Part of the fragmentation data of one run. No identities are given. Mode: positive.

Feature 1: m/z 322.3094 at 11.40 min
Ion m/z  Abund
93.067  0.143
95.084  0.100
107.082  0.147
109.097  0.113
110.062  0.134
119.061  0.109
121.084  0.104
125.067  0.102
131.084  0.107
149.097  0.117
166.123  0.122
175.086  0.183
201.104  0.117
209.151  0.126
214.122  0.124
236.145  0.128
240.129  0.134
251.120  0.111
275.238  0.113
307.222  0.111
320.173  0.117
322.308  1.000

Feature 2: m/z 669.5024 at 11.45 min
Ion m/z  Abund
101.072  0.362
123.079  0.377
227.126  0.347
236.099  0.541
266.099  0.347
271.175  0.347
279.086  0.949
279.116  0.398
289.155  0.373
297.092  1.000
298.106  0.337
305.211  0.342
339.295  0.418
341.301  0.587
475.367  0.362
480.260  0.332
536.562  0.582
538.574  0.306
666.474  0.403
667.394  0.908
667.465  0.408
667.586  0.337

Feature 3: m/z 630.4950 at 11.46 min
Ion m/z  Abund
97.074  0.270
147.047  0.299
169.049  0.403
177.056  0.481
217.112  0.336
221.047  0.419
223.062  0.436
239.056  0.647
241.070  1.000
283.124  0.278
289.910  0.286
295.115  0.494
297.137  0.324
313.127  0.568
321.282  0.278
351.186  0.407
354.239  0.282
393.421  0.282
521.311  0.390
522.315  0.432
627.523  0.291
627.557  0.282

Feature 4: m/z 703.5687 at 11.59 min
Ion m/z  Abund
124.085  0.215
124.997  0.163
127.123  0.109
134.829  0.116
163.096  0.113
184.072  1.000
217.131  0.122
249.145  0.116
339.310  0.118
366.155  0.122
391.324  0.122
437.360  0.111
497.235  0.125
522.390  0.134
523.531  0.259
562.532  0.159
564.528  0.106
644.354  0.111
657.548  0.136
701.391  0.111
701.509  0.199
703.569  0.107

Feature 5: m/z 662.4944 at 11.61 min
Ion m/z  Abund
101.074  0.117
124.077  0.121
125.092  0.112
127.094  0.117
184.074  0.138
251.082  0.110
264.266  0.151
337.172  0.130
381.175  0.119
416.372  0.123
420.304  0.257
439.238  0.117
466.310  0.138
496.268  0.106
549.375  0.112
550.374  0.210
615.516  0.114
619.032  0.149
659.528  0.125
660.440  0.112
660.546  0.158
662.495  1.000

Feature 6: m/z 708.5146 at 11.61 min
Ion m/z  Abund
104.100  0.168
133.090  0.192
137.101  0.138
159.082  0.145
176.121  0.140
184.073  1.000
184.105  0.143
185.079  0.224
207.146  0.161
227.199  0.161
281.164  0.154
292.236  0.156
463.297  0.145
495.264  0.238
551.336  0.311
552.325  0.143
565.498  0.269
607.392  0.535
643.527  0.168
663.454  0.381
664.468  0.152
706.521  0.325

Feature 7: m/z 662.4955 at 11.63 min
Ion m/z  Abund
101.071  0.113
125.082  0.161
127.101  0.094
128.080  0.105
137.034  0.116
204.196  0.100
213.114  0.099
247.204  0.096
251.256  0.108
253.194  0.105
257.026  0.113
353.200  0.094
420.306  0.118
495.265  0.269
548.465  0.099
550.387  0.126
607.381  0.124
626.031  0.116
659.510  0.110
659.540  0.127
660.456  0.199
662.497  1.000

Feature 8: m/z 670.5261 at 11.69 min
Ion m/z  Abund
95.088  0.168
139.078  0.139
163.073  0.353
166.180  0.166
181.049  0.453
191.070  0.152
209.082  0.316
213.079  0.203
225.076  0.283
235.062  0.172
250.764  0.168
253.071  1.000
254.077  0.232
265.149  0.154
309.138  0.250
309.214  0.141
310.137  0.285
327.144  0.354
433.418  0.148
481.211  0.150
667.409  0.195
668.557  0.176

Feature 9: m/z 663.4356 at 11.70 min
Ion m/z  Abund
146.065  0.125
161.079  0.130
165.118  0.107
217.073  0.112
259.105  0.109
281.270  0.105
296.301  0.112
376.066  0.111
401.249  0.112
436.356  0.129
439.204  0.284
495.265  1.000
496.268  0.329
550.832  0.105
551.330  0.925
552.344  0.162
601.658  0.139
607.393  0.398
608.402  0.202
619.497  0.120
661.475  0.196
663.426  0.248

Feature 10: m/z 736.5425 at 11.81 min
Ion m/z  Abund
150.087  0.058
181.048  0.036
184.073  1.000
185.074  0.088
244.131  0.049
251.091  0.042
258.151  0.068
308.151  0.069
309.155  0.039
339.289  0.037
348.146  0.136
404.204  0.040
551.329  0.051
597.479  0.057
599.506  0.131
600.505  0.039
663.456  0.040
664.454  0.044
717.387  0.036
733.486  0.084
734.481  0.035
734.575  0.064

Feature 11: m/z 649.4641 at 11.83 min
Ion m/z  Abund
121.069  0.047
167.072  0.069
177.058  0.082
195.064  0.068
213.075  0.261
261.220  0.051
264.270  0.058
304.156  0.052
305.249  0.051
313.145  0.056
423.199  0.064
478.323  0.071
535.323  0.100
536.329  0.094
537.338  0.110
589.445  0.125
590.438  0.070
590.479  0.069
591.439  0.068
647.209  0.063
647.449  1.000
649.462  0.809

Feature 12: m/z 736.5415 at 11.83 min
Ion m/z  Abund
135.051  0.041
184.073  1.000
185.077  0.047
186.081  0.045
256.138  0.056
258.149  0.070
290.138  0.083
302.134  0.045
304.198  0.034
306.135  0.044
308.150  0.088
309.148  0.037
326.154  0.053
348.144  0.052
599.501  0.220
607.395  0.065
647.462  0.037
663.447  0.070
665.460  0.034
733.491  0.035
734.484  0.045
734.561  0.151

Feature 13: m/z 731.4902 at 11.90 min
Ion m/z  Abund
111.051  0.035
124.087  0.035
184.073  0.938
185.076  0.083
186.214  0.034
194.122  0.036
222.161  0.039
225.090  0.038
253.297  0.036
277.246  0.035
293.173  0.038
295.144  0.034
337.289  0.034
341.168  0.036
592.537  0.039
607.387  0.043
685.436  0.066
686.437  1.000
687.440  0.901
688.442  0.214
689.447  0.071
729.522  0.049

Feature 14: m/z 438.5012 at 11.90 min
Ion m/z  Abund
95.086  0.187
107.086  0.105
123.081  0.147
132.101  0.179
177.129  0.130
177.164  0.133
185.093  0.138
203.179  0.130
227.195  0.147
242.253  0.119
243.101  0.163
284.294  0.135
286.308  0.133
298.339  0.119
308.288  0.166
312.326  0.126
347.261  0.100
373.279  0.210
391.355  0.105
404.347  0.105
436.381  0.107
438.502  1.000

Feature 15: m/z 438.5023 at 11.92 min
Ion m/z  Abund
119.096  0.094
121.100  0.109
132.099  0.119
173.134  0.157
180.076  0.096
181.118  0.098
186.223  0.123
207.183  0.130
214.252  0.100
219.222  0.134
265.252  0.111
283.273  0.130
300.121  0.094
303.155  0.102
307.260  0.089
309.152  0.094
325.159  0.115
352.676  0.138
361.333  0.091
419.302  0.098
423.353  0.091
438.504  1.000

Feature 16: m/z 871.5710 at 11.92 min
Ion m/z  Abund
147.075  0.116
150.065  0.114
158.206  0.150
170.918  0.128
181.171  0.134
188.156  0.122
195.229  0.146
204.901  0.130
205.114  0.122
207.124  1.000
207.158  0.196
208.107  0.152
208.169  0.116
209.106  0.349
211.154  0.118
212.093  0.122
227.201  0.138
315.154  0.118
592.270  0.148
663.523  0.118
868.579  0.116
871.570  0.291

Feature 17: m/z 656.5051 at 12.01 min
Ion m/z  Abund
94.063  0.044
124.075  0.047
134.163  0.055
135.086  0.043
151.074  0.051
153.819  0.050
179.073  0.176
189.056  0.049
193.119  0.046
197.082  0.159
207.068  0.100
218.160  0.055
225.076  1.000
226.079  0.203
227.082  0.092
243.089  0.044
264.272  0.051
317.207  0.046
337.201  0.058
355.216  0.069
536.576  0.051
656.497  0.098

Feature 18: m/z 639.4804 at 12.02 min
Ion m/z  Abund
109.099  0.174
116.140  0.148
151.072  0.265
151.114  0.131
175.114  0.171
179.068  0.460
193.049  0.131
197.079  0.235
207.064  0.260
211.063  0.333
212.064  0.253
225.078  1.000
225.112  0.139
226.078  0.216
231.174  0.150
253.102  0.143
264.268  0.164
331.226  0.155
575.545  0.131
584.549  0.139
603.433  0.176
637.453  0.181

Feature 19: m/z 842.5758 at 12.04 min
Ion m/z  Abund
87.045  0.199
118.087  0.208
136.086  0.244
176.093  0.279
177.115  0.202
178.098  0.311
178.120  0.244
178.147  0.234
179.117  0.526
180.107  0.266
180.140  0.208
182.128  0.215
182.188  0.397
183.112  0.215
306.101  0.289
333.314  0.202
346.167  0.244
347.164  0.285
383.130  0.208
476.308  0.202
782.561  0.208
842.572  1.000

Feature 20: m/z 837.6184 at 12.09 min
Ion m/z  Abund
102.102  0.122
121.054  0.106
132.099  0.110
153.071  0.108
162.957  0.110
175.098  0.139
176.118  0.299
184.073  0.510
255.245  0.119
277.105  0.106
318.173  0.341
322.238  0.108
328.154  0.146
346.166  0.796
347.170  0.141
364.176  1.000
445.234  0.128
476.305  0.155
649.565  0.115
652.694  0.115
775.539  0.164
834.554  0.193

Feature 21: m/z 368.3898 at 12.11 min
Ion m/z  Abund
88.077  0.182
93.069  0.132
97.064  0.119
113.057  0.147
116.106  0.123
119.061  0.125
125.001  0.132
130.126  0.117
149.132  0.145
151.175  0.139
153.127  0.141
170.111  0.117
177.162  0.134
184.205  0.123
221.225  0.158
231.114  0.147
231.214  0.121
260.249  0.141
324.321  0.216
366.244  0.139
366.379  0.143
368.390  1.000

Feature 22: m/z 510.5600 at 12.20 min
Ion m/z  Abund
85.099  0.041
88.073  0.061
93.067  0.033
102.094  0.039
111.083  0.025
254.285  0.100
255.292  0.029
255.800  0.025
256.263  0.152
257.272  0.029
258.280  0.043
270.312  0.040
282.314  0.078
283.323  0.033
284.293  0.064
285.295  0.049
286.308  0.039
492.550  0.097
493.550  0.029
508.548  1.000
508.579  0.961
510.560  0.666

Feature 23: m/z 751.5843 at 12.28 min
Ion m/z  Abund
118.087  0.088
182.093  0.056
184.074  0.191
246.147  0.101
256.139  0.099
271.236  0.056
272.715  0.059
274.146  0.100
292.160  0.076
302.139  0.055
320.150  1.000
320.929  0.054
321.153  0.230
322.149  0.068
338.164  0.241
432.271  0.097
450.282  0.114
451.298  0.072
606.550  0.063
747.520  0.057
748.518  0.079
749.531  0.080

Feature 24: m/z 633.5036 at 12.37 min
Ion m/z  Abund
125.023  0.127
179.051  0.105
231.101  0.096
262.104  0.175
263.110  0.108
264.121  0.142
293.216  0.108
306.286  0.099
317.165  0.098
341.346  0.091
577.501  0.125
585.542  0.093
601.523  0.129
629.406  0.105
630.185  0.096
630.379  0.169
630.504  0.111
630.569  0.104
631.392  0.144
631.489  1.000
631.579  0.111
633.507  0.893

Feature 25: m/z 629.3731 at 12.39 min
Ion m/z  Abund
101.086  0.305
133.088  0.360
157.120  0.301
184.145  0.310
264.275  0.365
265.271  0.325
312.316  0.414
313.271  0.655
323.294  0.887
324.317  0.340
337.267  0.453
339.291  0.428
441.219  0.305
443.389  0.330
504.286  0.389
575.516  0.458
586.483  0.330
591.491  0.409
609.410  0.305
627.534  0.424
627.573  0.458
629.374  1.000

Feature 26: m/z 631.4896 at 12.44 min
Ion m/z  Abund
99.079  0.103
116.848  0.111
311.175  0.084
313.275  0.188
319.220  0.136
320.231  0.123
322.240  0.084
323.294  0.116
337.272  0.080
353.236  0.082
375.387  0.100
442.895  0.090
502.961  0.088
569.536  0.120
575.509  0.090
577.372  0.093
617.530  0.094
628.590  0.085
629.373  0.243
629.461  0.099
629.551  0.132
631.491  1.000

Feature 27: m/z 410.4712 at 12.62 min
Ion m/z  Abund
93.071  0.193
101.070  0.142
102.126  0.120
118.065  0.117
120.085  0.122
123.079  0.120
130.069  0.111
132.102  0.113
149.105  0.131
158.154  0.104
169.013  0.124
194.167  0.126
208.100  0.109
227.160  0.146
231.068  0.120
238.104  0.129
287.138  0.104
311.183  0.124
317.279  0.133
324.278  0.117
348.307  0.120
410.469  1.000

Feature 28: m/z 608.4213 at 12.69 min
Ion m/z  Abund
93.073  0.130
101.072  0.250
121.063  0.144
124.086  0.146
153.124  0.155
184.083  0.236
197.151  0.144
206.138  0.141
239.240  0.139
243.204  0.137
313.275  0.144
351.170  0.130
353.265  0.160
473.125  0.134
481.261  0.148
490.468  0.127
592.513  0.130
605.393  0.127
606.472  0.144
606.621  0.181
606.682  0.157
608.418  1.000

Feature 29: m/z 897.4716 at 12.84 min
Ion m/z  Abund
107.059  0.115
175.130  0.135
201.094  0.117
219.171  0.109
329.023  0.133
336.270  0.115
415.173  0.106
416.201  0.135
434.033  0.102
471.237  0.188
472.234  0.106
551.031  0.104
563.231  1.000
564.235  0.399
565.244  0.162
619.289  0.472
620.306  0.244
675.352  0.366
676.362  0.140
678.359  0.146
732.413  0.235
767.329  0.204

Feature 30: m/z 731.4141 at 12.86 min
Ion m/z  Abund
133.090  0.067
149.061  0.066
150.064  0.069
155.007  0.071
184.073  1.000
184.100  0.102
185.084  0.076
195.096  0.087
205.113  0.064
216.069  0.082
221.192  0.063
222.145  0.070
249.110  0.067
391.257  0.129
521.399  0.065
589.563  0.089
590.552  0.077
591.527  0.086
611.865  0.063
729.317  0.063
729.478  0.070
731.413  0.215

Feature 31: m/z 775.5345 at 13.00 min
Ion m/z  Abund
94.033  0.107
146.979  0.280
177.117  0.134
184.074  0.716
185.078  0.109
195.096  0.115
222.925  0.129
234.112  0.111
244.157  0.111
269.142  0.159
279.120  0.109
290.079  0.106
342.162  0.107
362.003  0.140
382.158  0.104
573.492  0.178
595.477  0.106
664.426  0.136
664.467  0.106
719.467  0.188
721.471  0.111
775.536  1.000

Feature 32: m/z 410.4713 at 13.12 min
Ion m/z  Abund
97.071  0.107
121.113  0.122
130.164  0.119
137.101  0.075
144.077  0.071
170.004  0.101
184.075  0.084
193.189  0.072
207.117  0.077
214.248  0.081
227.177  0.086
228.233  0.098
240.129  0.096
261.207  0.090
267.282  0.075
282.233  0.086
329.246  0.072
367.186  0.089
375.360  0.098
377.133  0.071
377.296  0.074
410.470  1.000

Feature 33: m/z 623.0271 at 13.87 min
Ion m/z  Abund
337.419  0.877
361.987  0.630
436.484  0.617
446.869  0.740
447.373  0.712
450.849  0.685
454.914  0.753
461.424  0.712
461.949  0.699
473.207  1.000
477.901  0.808
478.375  0.836
484.328  0.890
488.172  0.918
490.961  0.685
500.983  0.863
515.854  0.931
516.938  0.644
533.865  0.657
533.970  0.753
558.273  0.780
559.933  0.753

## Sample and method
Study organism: Homo sapiens
MS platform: maXis
Food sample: FF12
Material: fermented food
Study: CF Sputum vs. Food
MassIVE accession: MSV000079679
